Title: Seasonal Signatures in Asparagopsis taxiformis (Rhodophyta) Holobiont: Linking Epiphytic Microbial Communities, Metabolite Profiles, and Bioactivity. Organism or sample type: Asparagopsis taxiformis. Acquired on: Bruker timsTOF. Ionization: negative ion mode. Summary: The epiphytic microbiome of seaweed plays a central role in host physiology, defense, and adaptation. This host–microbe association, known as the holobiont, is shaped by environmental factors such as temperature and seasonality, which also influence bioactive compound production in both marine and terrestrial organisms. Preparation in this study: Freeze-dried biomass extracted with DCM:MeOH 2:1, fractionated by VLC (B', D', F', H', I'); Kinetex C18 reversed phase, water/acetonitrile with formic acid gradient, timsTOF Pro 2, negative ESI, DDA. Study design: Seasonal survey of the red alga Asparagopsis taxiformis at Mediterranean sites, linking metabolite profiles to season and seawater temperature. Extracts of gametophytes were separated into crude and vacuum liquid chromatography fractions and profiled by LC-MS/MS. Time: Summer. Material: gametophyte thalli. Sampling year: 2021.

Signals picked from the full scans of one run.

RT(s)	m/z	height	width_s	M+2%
464	267.2332	2.4e3	12	-
464	903.4777	1.8e3	42	-
466	469.2847	4.3e3	6	-
466	353.2696	2.5e3	12	-
466	575.3439	2.4e3	11	-
466	412.3073	2.4e3	6	-
466	281.2487	1.6e3	15	-
466	477.3075	1.5e3	9	-
466	367.2854	1.5e3	15	-
467	402.3017	5.1e3	6	-
469	417.3008	2.4e3	5	-
469	513.3093	1.9e3	6	-
469	449.3271	1.3e3	7	-
470	647.4014	3.3e3	5	-
470	341.2702	3.2e3	8	-
470	263.1654	2.7e3	5	-
470	343.2675	1.2e3	12	-
471	323.2022	3.8e3	9	-
471	344.2811	3.5e3	5	-
471	566.3459	2.4e3	5	-
473	333.2441	5.5e3	15	-
473	429.2866	4.7e3	8	-
473	425.1558	4.0e3	7	-
473	889.4966	2.9e3	29	-
473	270.2159	2.2e3	40	-
473	447.1378	1.9e3	5	-
473	811.4333	1.8e3	5	-
474	433.2600	4.2e3	5	-
474	415.2710	1.5e3	5	-
475	463.1354	3.8e3	5	-
475	339.2186	3.7e3	8	-
475	453.1868	2.4e3	8	-
475	717.4064	2.3e3	16	-
477	391.2493	3.5e3	6	-
477	919.5078	2.2e3	10	-
477	759.3980	1.5e3	5	-
478	477.3588	4.6e3	8	-
478	617.3554	4.3e3	6	-
478	887.4820	4.3e3	28	-
478	121.0295	2.5e3	14	-
478	220.8291	1.2e3	25	-
480	457.3326	3.1e3	8	-
480	573.3260	2.9e3	11	-
480	141.0172	2.2e3	20	-
480	535.2867	1.8e3	9	-
480	573.2471	1.8e3	12	-
480	489.3212	1.7e3	12	-
481	479.3744	5.4e3	9	-
481	253.0932	4.6e3	15	-
481	571.2494	1.9e3	11	-
481	367.1631	1.8e3	23	-
481	890.5007	1.5e3	11	-
481	258.2162	1.2e3	16	-
483	383.1747	2.8e3	12	-
483	398.3281	1.5e3	12	-
483	701.5939	1.5e3	13	-
483	371.2591	1.5e3	12	-
487	661.3816	3.3e3	7	-
487	619.3692	2.1e3	20	-
487	127.0017	1.2e3	12	-
489	637.3357	5.4e3	6	-
489	672.4146	3.0e3	10	-
489	395.2796	1.7e3	8	-
490	461.3289	4.7e3	16	-
490	461.3640	3.2e3	10	-
490	563.3435	3.0e3	12	-
490	578.3638	2.5e3	11	-
490	283.2646	2.4e3	8	-
490	885.4674	1.5e3	9	-
492	382.3329	5.1e3	6	-
492	877.4791	4.2e3	6	-
492	817.4655	2.7e3	18	-
492	254.2489	2.6e3	19	-
492	903.5137	2.4e3	23	-
492	300.2549	2.2e3	6	-
492	339.2546	1.7e3	6	-
492	294.1803	1.2e3	12	-
493	497.2118	5.1e3	8	-
493	487.1835	4.5e3	9	-
493	499.2097	4.4e3	9	-
493	511.2278	4.3e3	6	-
493	513.2259	4.2e3	9	-
493	367.2851	2.2e3	9	-
493	539.3229	1.9e3	17	-
495	313.2750	4.9e3	8	-
495	265.2173	2.6e3	12	-
495	747.3955	1.8e3	6	-
496	481.2985	5.0e3	5	-
496	321.2434	3.3e3	8	-
496	395.2592	1.9e3	6	-
496	170.8451	1.6e3	67	-
496	673.3787	1.3e3	8	-
498	140.9864	4.1e3	8	-
498	327.2539	1.7e3	20	-
499	543.3722	4.3e3	6	-
499	559.4212	2.7e3	9	-
499	905.5282	2.6e3	9	-
499	349.2740	2.2e3	6	-
501	857.5253	2.7e3	9	-
501	443.1416	2.6e3	36	-
